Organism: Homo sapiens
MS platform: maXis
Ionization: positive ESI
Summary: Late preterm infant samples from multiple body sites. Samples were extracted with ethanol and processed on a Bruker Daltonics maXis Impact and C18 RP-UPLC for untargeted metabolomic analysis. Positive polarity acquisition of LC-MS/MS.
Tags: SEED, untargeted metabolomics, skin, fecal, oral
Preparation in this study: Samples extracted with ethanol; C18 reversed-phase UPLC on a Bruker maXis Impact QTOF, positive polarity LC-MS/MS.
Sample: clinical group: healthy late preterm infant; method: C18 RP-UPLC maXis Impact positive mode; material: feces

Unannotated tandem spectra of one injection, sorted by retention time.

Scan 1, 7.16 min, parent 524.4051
strong (>30%): 184.0853
medium (5-30%): 104.1138 125.0078 185.0883 521.3441 522.3460 524.4058
weak (<5%): 86.1026 89.0658 133.0949 258.1278 341.3277 506.3937 507.3973

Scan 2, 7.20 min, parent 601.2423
strong (>30%): 601.2420
medium (5-30%): 233.0930 381.1187 382.1223 479.1976
weak (<5%): 89.0656 133.0942 177.1229 234.0961 261.2361 341.3273 365.1570 480.2028 599.3953

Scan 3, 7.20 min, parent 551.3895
strong (>30%): 551.3896
medium (5-30%): 89.0654 133.0935 549.3726
weak (<5%): 71.0901 87.0482 121.0722 177.1225 184.0833 221.1549 247.2256 548.3549 548.4178 548.8682

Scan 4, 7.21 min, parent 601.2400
strong (>30%): 601.2405
medium (5-30%): 233.0919 381.1177 479.1973
weak (<5%): 89.0652 133.0937 177.1226 234.0959 261.1241 341.3262 365.1584 382.1209 480.2005 599.3905

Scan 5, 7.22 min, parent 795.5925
strong (>30%): 795.5920
weak (<5%): 89.0655 133.0941 177.1234 792.6417 793.5276 793.5771 794.0279

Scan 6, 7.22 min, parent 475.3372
strong (>30%): 472.3264 472.8295 473.3716 475.3350
medium (5-30%): 89.0657 133.0940 177.1236
weak (<5%): 85.1051 144.0850 251.0956 277.1124 449.1928 450.3165 450.8140

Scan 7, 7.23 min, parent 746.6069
strong (>30%): 89.0656 133.0936 177.1224 746.6096
medium (5-30%): 85.1059 117.0984 131.0782 134.0971 221.1509 265.1804 271.2794 315.3088 729.5815 730.5865

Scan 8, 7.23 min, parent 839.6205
strong (>30%): 839.6218
weak (<5%): 89.0654 133.0934 177.1223 835.6672 836.5408 836.6773 837.5975 838.0558

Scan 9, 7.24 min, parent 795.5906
strong (>30%): 795.5909
weak (<5%): 89.0651 133.0928 177.1226 792.5196 792.6452 793.5234 793.5702 794.0193

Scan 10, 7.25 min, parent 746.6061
strong (>30%): 89.0652 133.0937 177.1228 746.6046
medium (5-30%): 85.1068 113.1398 117.0977 127.1563 134.0973 221.1515 271.2791 315.3073 729.5778 730.5831

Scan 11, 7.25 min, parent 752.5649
strong (>30%): 752.5656
weak (<5%): 133.0927 749.4968 749.5417

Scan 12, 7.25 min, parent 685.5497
strong (>30%): 89.0651 133.0930 177.1217 683.4687
medium (5-30%): 85.1066 87.0497 113.1409 144.0854 175.1068 221.1512 261.2360 305.2661 451.2545 683.9540

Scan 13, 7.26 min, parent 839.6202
strong (>30%): 839.6193
weak (<5%): 89.0650 133.0941 177.1221 836.6671 837.5982

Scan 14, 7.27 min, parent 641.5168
strong (>30%): 89.0645 133.0925 177.1214 639.4387
medium (5-30%): 85.1057 113.1388 144.0842 166.0965 221.1478 261.2355 639.9231
weak (<5%): 71.0896 87.0497 134.0981

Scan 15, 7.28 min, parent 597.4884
strong (>30%): 89.0647 133.0926 177.1210 595.4113
medium (5-30%): 85.1062 87.0488 117.0969 149.0672 163.0832 233.0890 261.2355 381.1140 479.1940 595.8928

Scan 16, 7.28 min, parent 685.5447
strong (>30%): 89.0650 133.0928 177.1208 683.4638
medium (5-30%): 71.0915 85.1058 87.0496 90.0688 113.1378 117.0971 127.1555 178.1256 221.1495 683.9478

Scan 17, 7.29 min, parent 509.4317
strong (>30%): 89.0649 133.0933 507.3554
medium (5-30%): 85.1067 177.1210
weak (<5%): 71.0908 117.0985 134.0953 239.1616 327.2176 333.2079 340.2325 415.2068 433.2160

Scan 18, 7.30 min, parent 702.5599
strong (>30%): 89.0630 133.0903 177.1179 702.5598
medium (5-30%): 85.1043 117.0945 127.1524 134.0935 221.1451 271.2722 315.3005 503.3250 685.5350 686.5366

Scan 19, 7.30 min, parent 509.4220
strong (>30%): 89.0630 133.0898 177.1180 507.3458
medium (5-30%): 71.0892 85.1042 97.1051 134.0945 178.1226 221.1445 289.1724 327.2126 333.1968 340.2340

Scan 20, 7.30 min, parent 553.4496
strong (>30%): 89.0631 133.0901 177.1178 551.3735
medium (5-30%): 71.0886 85.1049 87.0452 111.1204 121.0688 184.0793 221.1454 333.1992 371.2382 384.2588

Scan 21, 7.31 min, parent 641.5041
strong (>30%): 89.0625 133.0903 177.1177
medium (5-30%): 71.0894 85.1042 99.1190 117.0954 127.1526 134.0935 183.2176 221.1462 265.1718 459.2940 639.4247

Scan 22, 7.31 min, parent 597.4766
strong (>30%): 89.0627 133.0901 177.1178
medium (5-30%): 71.0887 85.1051 113.1355 117.0941 127.1524 134.0939 221.1459 340.2303 415.2667 595.3981
weak (<5%): 595.8798

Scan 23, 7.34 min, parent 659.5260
strong (>30%): 89.0620 133.0886 177.1153
medium (5-30%): 85.1034 113.1347 127.1510 183.2135 221.1420 271.2706 315.2946 459.2878 641.4965 642.4962 659.5287

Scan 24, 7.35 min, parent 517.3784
strong (>30%): 517.3807
weak (<5%): 89.0608 133.0870 177.1154 514.3243 515.3702

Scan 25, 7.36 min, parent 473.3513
strong (>30%): 473.3535
weak (<5%): 89.0616 102.0690 117.0935 133.0881 177.1147 251.0846 277.1019 318.2101 450.2944

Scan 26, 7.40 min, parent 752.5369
strong (>30%): 751.5333 752.5367

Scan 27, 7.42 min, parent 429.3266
strong (>30%): 429.3279
medium (5-30%): 85.0313 251.0872
weak (<5%): 89.0623 133.0891 161.0660 207.0574 233.0759 274.1854 277.1039 321.1329 406.2646 406.7682 426.3646

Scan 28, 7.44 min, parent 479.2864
strong (>30%): 137.0022 219.0091
medium (5-30%): 89.0619 133.0884 147.0231 191.0132 193.0656 200.9984 220.0126 237.0195 275.0727 293.0836 349.1479 477.3286

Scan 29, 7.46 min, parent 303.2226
strong (>30%): 89.0253
medium (5-30%): 71.0143 145.0891
weak (<5%): 72.0148 99.0098 107.0376 146.0938 155.0731 179.0046 249.0481 293.0739

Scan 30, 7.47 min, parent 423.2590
strong (>30%): 152.9977 162.9822 180.9931
medium (5-30%): 134.9868 199.0041
weak (<5%): 181.9968 237.0569
